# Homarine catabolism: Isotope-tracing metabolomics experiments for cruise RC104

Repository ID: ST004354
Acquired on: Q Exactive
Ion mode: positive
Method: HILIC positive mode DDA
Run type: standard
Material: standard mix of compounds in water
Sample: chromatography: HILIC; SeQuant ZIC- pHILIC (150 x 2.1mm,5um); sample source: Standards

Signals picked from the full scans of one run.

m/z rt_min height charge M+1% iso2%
227.9762 11.40 1.7e4 - - -
228.0800 11.40 1.3e4 - - -
229.1296 11.40 1.3e4 - - -
457.1686 11.40 1.3e4 - - -
207.0285 11.40 1.2e4 - - -
231.0954 11.40 1.1e4 - - -
314.0323 11.40 1.1e4 - - -
196.9752 11.40 9.9e3 - - -
436.3419 11.40 8.4e3 - - -
226.1802 11.40 6.4e3 - - -
247.1024 11.42 1.9e4 - - -
243.0910 11.42 1.4e4 - - -
309.0691 11.42 1.3e4 - - -
83.0658 11.42 1.2e4 - - -
288.1487 11.42 1.1e4 - - -
259.0859 11.42 8.7e3 - - -
378.0118 11.42 7.6e3 - - -
252.0776 11.45 2.2e4 - - -
198.1237 11.45 1.8e4 - - -
228.0978 11.45 1.5e4 - - -
240.1423 11.45 8.0e3 - - -
167.0614 11.45 7.9e3 - - -
258.1019 11.45 7.8e3 - - -
350.0480 11.45 6.1e3 - - -
292.0574 11.47 1.6e4 - - -
113.0712 11.47 1.6e4 - - -
322.2146 11.47 1.3e4 - - -
397.9708 11.47 1.2e4 - - -
199.1805 11.47 1.2e4 - - -
99.5316 11.47 7.7e3 - - -
243.2067 11.47 7.3e3 - - -
384.3580 11.47 6.0e3 - - -
99.9878 11.49 7.6e3 - - -
223.0502 11.49 7.4e3 - - -
231.0926 11.51 1.2e4 - - -
160.0735 11.51 9.9e3 - - -
179.0539 11.54 7.8e3 - - -
74.0930 11.54 7.5e3 - - -
139.0076 11.54 7.2e3 - - -
140.1263 11.54 6.3e3 - - -
260.0614 11.56 2.2e4 - - -
245.9685 11.56 1.1e4 - - -
139.0282 11.56 9.2e3 - - -
143.0665 11.56 8.0e3 - - -
179.1625 11.56 6.8e3 - - -
164.0534 11.59 1.1e4 - - -
83.0562 11.59 9.7e3 - - -
269.9739 11.59 8.8e3 - - -
188.9234 11.59 8.5e3 - - -
72.0775 11.59 7.6e3 - - -
211.1078 11.59 7.5e3 - - -
141.0050 11.59 6.6e3 - - -
282.0434 11.61 2.0e4 - - -
311.9662 11.61 1.4e4 - - -
286.2124 11.61 8.2e3 - - -
158.1540 11.61 6.5e3 - - -
99.0408 11.61 6.4e3 - - -
304.9930 11.61 6.3e3 - - -
88.0893 11.61 5.8e3 - - -
123.0491 11.63 2.6e4 - - -
496.9173 11.63 1.5e4 - - -
164.0803 11.63 1.3e4 - - -
219.0474 11.63 1.0e4 - - -
283.9539 11.63 9.8e3 - - -
183.0331 11.63 9.4e3 - - -
115.0603 11.63 8.7e3 - - -
224.9873 11.63 7.0e3 - - -
320.1093 11.63 6.7e3 - - -
280.0454 11.63 6.5e3 - - -
146.0811 11.66 1.7e4 - - -
110.0274 11.66 9.5e3 - - -
183.0340 11.66 8.7e3 - - -
268.9771 11.66 8.4e3 - - -
434.9294 11.68 1.2e4 - - -
163.9562 11.68 9.8e3 - - -
283.0774 11.68 7.8e3 - - -
142.1227 11.68 7.8e3 - - -
125.0471 11.68 7.6e3 - - -
84.0813 11.68 6.7e3 - - -
237.9541 11.68 6.3e3 - - -
295.0593 11.71 1.8e4 - - -
182.0274 11.71 1.3e4 - - -
276.0390 11.71 1.1e4 - - -
224.0879 11.71 9.5e3 - - -
263.0340 11.71 9.0e3 - - -
93.0219 11.71 7.1e3 - - -
164.1771 11.71 7.0e3 - - -
232.9837 11.73 2.6e4 - - -
278.0720 11.73 1.1e4 - - -
240.9856 11.73 8.1e3 - - -
202.9215 11.73 6.5e3 - - -
168.0254 11.73 6.4e3 - - -
238.9880 11.75 2.7e4 - - -
182.0341 11.75 1.8e4 - - -
236.9532 11.75 1.4e4 - - -
128.1183 11.75 1.0e4 - - -
264.0680 11.75 8.7e3 - - -
206.9341 11.75 8.5e3 - - -
98.0798 11.75 8.1e3 - - -
497.9183 11.75 7.6e3 - - -
138.0662 11.75 7.0e3 - - -
139.0502 11.75 6.5e3 - - -
123.0153 11.75 6.1e3 - - -
233.9804 11.78 2.7e4 - - -
190.9564 11.78 1.8e4 - - -
279.0012 11.78 1.2e4 - - -
115.5574 11.78 1.1e4 - - -
244.9345 11.78 1.0e4 - - -
201.0013 11.78 9.0e3 - - -
517.8914 11.78 8.7e3 - - -
145.9854 11.78 8.5e3 - - -
126.0663 11.78 7.5e3 - - -
210.0584 11.78 6.8e3 - - -
99.0921 11.78 6.7e3 - - -
406.9171 11.78 6.5e3 - - -
260.9120 11.78 5.8e3 - - -
542.9400 11.80 9.7e3 - - -
512.8950 11.80 8.9e3 - - -
197.1285 11.80 7.9e3 - - -
261.1432 11.80 7.9e3 - - -
220.9901 11.80 7.2e3 - - -
229.9498 11.83 1.5e4 - - -
153.0506 11.83 8.3e3 - - -
186.1853 11.83 7.9e3 - - -
141.1134 11.83 7.0e3 - - -
136.9499 11.83 6.9e3 - - -
221.9868 11.85 9.2e3 - - -
159.1128 11.85 7.7e3 - - -
245.0955 11.85 6.3e3 - - -
161.9989 11.87 8.8e3 - - -
300.9656 11.87 7.9e3 - - -
498.9504 11.87 6.5e3 - - -
117.1025 11.87 6.3e3 - - -
557.0362 11.89 1.3e4 - - -
107.0607 11.89 8.4e3 - - -
101.0795 11.89 7.3e3 - - -
141.0050 11.89 7.2e3 - - -
370.0521 11.92 2.3e4 - - -
542.0684 11.92 1.6e4 - - -
427.0436 11.92 1.6e4 - - -
410.0320 11.92 1.3e4 - - -
256.2634 11.92 1.2e4 - - -
175.1230 11.92 9.6e3 - - -
304.2481 11.92 8.4e3 - - -
188.9234 11.92 7.7e3 - - -
362.9274 11.92 7.1e3 - - -
167.1542 11.92 6.7e3 - - -
708.0672 11.92 6.6e3 - - -
536.1652 11.92 6.4e3 - - -
385.5312 11.94 1.9e4 - - -
343.5464 11.94 1.4e4 - - -
351.5352 11.94 1.2e4 - - -
349.0674 11.94 9.6e3 - - -
770.0548 11.94 8.1e3 - - -
83.0861 11.94 6.4e3 - - -
234.0873 11.94 6.2e3 - - -
165.0509 11.97 2.0e4 - - -
90.5264 11.97 1.3e4 - - -
345.9418 11.97 1.2e4 - - -
428.0367 11.97 8.9e3 - - -
686.0991 11.97 8.3e3 - - -
142.0020 11.97 8.0e3 - - -
98.0604 11.97 7.7e3 - - -
285.2001 11.97 7.2e3 - - -
414.9805 11.99 1.3e4 - - -
364.0596 11.99 9.1e3 - - -
72.0451 11.99 8.7e3 - - -
336.3258 11.99 7.4e3 - - -
702.0634 11.99 7.4e3 - - -
233.0383 12.01 1.8e4 - - -
210.0551 12.01 1.2e4 - - -
324.2168 12.01 7.7e3 - - -
174.0761 12.01 7.3e3 - - -
132.1495 12.01 6.2e3 - - -
418.9517 12.01 5.9e3 - - -
227.0181 12.04 2.3e4 - - -
211.0563 12.04 1.5e4 - - -
252.0828 12.04 1.4e4 - - -
135.1016 12.04 9.2e3 - - -
201.0013 12.04 8.0e3 - - -
123.0656 12.04 7.1e3 - - -
137.0583 12.04 7.0e3 - - -
251.0338 12.04 6.4e3 - - -
202.9215 12.04 6.3e3 - - -
227.0339 12.06 1.4e4 - - -
144.0655 12.06 1.4e4 - - -
194.0775 12.06 1.4e4 - - -
269.0443 12.06 1.0e4 - - -
184.0567 12.06 9.9e3 - - -
161.1284 12.06 8.9e3 - - -
344.9552 12.06 7.6e3 - - -
357.0262 12.06 7.4e3 - - -
169.0284 12.06 6.2e3 - - -
294.0933 12.08 1.2e4 - - -
153.0506 12.08 7.9e3 - - -
290.2688 12.08 7.8e3 - - -
171.0614 12.10 1.9e4 - - -
128.0707 12.10 1.8e4 - - -
193.0435 12.10 1.1e4 - - -
252.0678 12.10 8.5e3 - - -
99.1002 12.10 7.3e3 - - -
253.0667 12.12 2.5e4 - - -
248.1240 12.12 1.7e4 - - -
144.0518 12.12 1.3e4 - - -
274.9857 12.12 8.7e3 - - -
309.0243 12.12 7.3e3 - - -
65.0267 12.12 6.6e3 - - -
122.9685 12.14 1.7e4 - - -
215.0890 12.14 1.7e4 - - -
275.0487 12.14 1.3e4 - - -
241.0345 12.14 1.0e4 - - -
126.0350 12.14 7.7e3 - - -
208.0931 12.17 1.9e4 - - -
235.0059 12.17 1.5e4 - - -
140.0668 12.17 1.2e4 - - -
189.1233 12.17 1.1e4 - - -
83.0211 12.17 8.2e3 - - -
261.1432 12.17 8.2e3 - - -
123.1121 12.19 1.4e4 - - -
82.0657 12.19 1.4e4 - - -
199.9963 12.19 1.1e4 - - -
122.6887 12.19 9.3e3 - - -
308.0909 12.19 8.9e3 - - -
123.3937 12.19 8.9e3 - - -
172.0967 12.19 8.6e3 - - -
138.0662 12.19 6.9e3 - - -
73.0785 12.19 6.8e3 - - -
79.0422 12.19 6.6e3 - - -
210.0873 12.21 2.4e4 - - -
249.0957 12.21 1.9e4 - - -
138.0219 12.21 1.7e4 - - -
95.5460 12.21 1.3e4 - - -
271.1035 12.21 1.2e4 - - -
201.0903 12.21 1.2e4 - - -
289.0756 12.21 1.2e4 - - -
181.1083 12.21 1.1e4 - - -
304.2480 12.21 1.0e4 - - -
75.0941 12.21 9.6e3 - - -
117.1024 12.21 9.0e3 - - -
179.0539 12.21 8.3e3 - - -
95.0860 12.21 7.2e3 - - -
230.0845 12.21 6.7e3 - - -
228.1108 12.23 1.5e4 - - -
306.0871 12.23 1.2e4 - - -
223.1039 12.23 1.2e4 - - -
342.0088 12.23 1.1e4 - - -
182.1652 12.23 9.3e3 - - -
259.0207 12.23 8.9e3 - - -
198.0873 12.23 8.4e3 - - -
517.8909 12.23 7.7e3 - - -
439.9940 12.23 7.5e3 - - -
223.0502 12.23 7.2e3 - - -
128.1183 12.23 7.1e3 - - -
99.0921 12.23 7.0e3 - - -
199.1804 12.23 6.6e3 - - -
238.9946 12.26 2.4e4 - - -
276.0324 12.26 1.5e4 - - -
298.0191 12.26 1.4e4 - - -
217.9943 12.26 1.3e4 - - -
313.9963 12.26 1.1e4 - - -
299.0007 12.26 1.1e4 - - -
163.9562 12.26 9.6e3 - - -
136.0063 12.26 8.1e3 - - -
312.9626 12.26 7.9e3 - - -
158.1540 12.26 7.8e3 - - -
74.0635 12.26 7.4e3 - - -
542.9403 12.26 7.2e3 - - -
258.0393 12.28 1.9e4 - - -
300.0347 12.28 1.3e4 - - -
296.9851 12.28 1.0e4 - - -
316.0123 12.28 7.9e3 - - -
112.0872 12.28 6.8e3 - - -
329.0554 12.28 6.4e3 - - -
327.9436 12.28 5.7e3 - - -
232.9902 12.30 2.0e4 - - -
101.0255 12.30 2.0e4 - - -
165.0304 12.30 8.0e3 - - -
122.0715 12.30 7.7e3 - - -
98.0798 12.30 7.0e3 - - -
107.0607 12.30 6.5e3 - - -
170.0117 12.32 1.1e4 - - -
289.9583 12.32 1.1e4 - - -
99.0407 12.32 7.1e3 - - -
286.2125 12.32 6.2e3 - - -
409.9841 12.35 8.0e3 - - -
239.9762 12.35 7.7e3 - - -
324.9678 12.35 7.6e3 - - -
161.9988 12.37 9.1e3 - - -
501.9137 12.37 8.3e3 - - -
146.0811 12.37 5.9e3 - - -
244.9345 12.39 9.5e3 - - -
134.0965 12.39 8.3e3 - - -
157.0642 12.39 7.8e3 - - -
126.0663 12.39 7.5e3 - - -
224.0366 12.39 6.4e3 - - -
181.9942 12.39 6.1e3 - - -
99.1002 12.39 6.0e3 - - -
142.0019 12.42 9.2e3 - - -
159.0156 12.42 7.8e3 - - -
162.0195 12.44 2.5e4 - - -
203.0335 12.44 2.2e4 - - -
277.0014 12.44 9.4e3 - - -
149.0135 12.44 7.2e3 - - -
498.9143 12.44 6.5e3 - - -
222.1124 12.44 6.4e3 - - -
156.9827 12.46 2.0e4 - - -
160.0228 12.46 8.1e3 - - -
132.9660 12.46 7.7e3 - - -
163.0754 12.46 6.9e3 - - -
286.9854 12.46 6.5e3 - - -
228.2323 12.46 6.4e3 - - -
185.0954 12.49 1.1e4 - - -
123.0111 12.49 9.9e3 - - -
99.0921 12.49 9.0e3 - - -
201.9994 12.49 8.2e3 - - -
318.0280 12.49 7.8e3 - - -
167.0494 12.51 2.1e4 - - -
260.0375 12.51 1.8e4 - - -
243.0260 12.51 1.4e4 - - -
227.0694 12.51 1.1e4 - - -
115.0590 12.51 9.5e3 - - -
349.0035 12.51 9.4e3 - - -
321.0218 12.51 8.8e3 - - -
99.0407 12.51 7.4e3 - - -
246.0198 12.51 7.3e3 - - -
268.9770 12.51 7.2e3 - - -
371.0419 12.51 6.6e3 - - -
142.0334 12.53 2.3e4 - - -
305.0443 12.53 1.3e4 - - -
266.0985 12.53 1.2e4 - - -
301.0164 12.53 9.8e3 - - -
184.0373 12.53 9.5e3 - - -
206.0400 12.53 7.0e3 - - -
322.0558 12.56 1.3e4 - - -
263.0313 12.56 1.2e4 - - -
306.0783 12.56 1.0e4 - - -
188.0917 12.56 8.0e3 - - -
439.9941 12.56 7.8e3 - - -
223.0501 12.56 7.3e3 - - -
242.9958 12.56 7.2e3 - - -
436.3418 12.58 8.6e3 - - -
336.0351 12.58 8.0e3 - - -
350.0682 12.58 7.3e3 - - -
144.1019 12.58 6.8e3 - - -
160.0125 12.58 6.3e3 - - -
285.2001 12.58 6.1e3 - - -
255.0287 12.60 2.2e4 - - -
332.5616 12.60 2.1e4 - - -
343.5463 12.60 9.6e3 - - -
277.0108 12.60 9.1e3 - - -
248.0256 12.60 8.6e3 - - -
418.9516 12.60 8.5e3 - - -
438.9974 12.60 8.0e3 - - -
385.0211 12.60 7.6e3 - - -
65.0267 12.60 7.2e3 - - -
140.0168 12.60 6.0e3 - - -
352.9800 12.63 1.2e4 - - -
322.2146 12.63 1.2e4 - - -
561.0821 12.63 1.0e4 - - -
199.1805 12.63 8.2e3 - - -
222.9525 12.63 8.0e3 - - -
498.9148 12.63 7.3e3 - - -
502.9145 12.63 6.6e3 - - -
261.0332 12.65 1.8e4 - - -
142.0021 12.67 8.6e3 - - -
409.9839 12.67 8.0e3 - - -
582.0479 12.67 6.9e3 - - -
258.1270 12.70 2.0e4 - - -
234.0222 12.70 1.8e4 - - -
275.0361 12.70 1.3e4 - - -
291.0137 12.70 1.1e4 - - -
191.0665 12.70 9.6e3 - - -
210.0074 12.70 8.4e3 - - -
273.9395 12.70 7.3e3 - - -
252.1439 12.70 7.1e3 - - -
181.9942 12.70 6.7e3 - - -
269.9739 12.72 7.3e3 - - -
236.0168 12.74 2.5e4 - - -
257.9987 12.74 2.1e4 - - -
251.0338 12.74 1.5e4 - - -
251.9943 12.74 1.5e4 - - -
293.0207 12.74 1.1e4 - - -
254.0274 12.74 8.1e3 - - -
199.1693 12.74 7.1e3 - - -
256.9647 12.74 7.0e3 - - -
327.9436 12.74 6.5e3 - - -
195.0029 12.76 2.1e4 - - -
190.0475 12.76 2.1e4 - - -
142.1226 12.76 9.6e3 - - -
261.1431 12.76 8.9e3 - - -
243.2067 12.76 6.8e3 - - -
109.1015 12.76 6.7e3 - - -
174.1237 12.76 6.1e3 - - -
115.5574 12.79 1.1e4 - - -
121.9580 12.79 8.2e3 - - -
240.1422 12.79 7.0e3 - - -
324.2168 12.79 6.9e3 - - -
242.0422 12.79 5.8e3 - - -
113.0712 12.81 6.0e3 - - -
317.0231 12.84 1.0e4 - - -
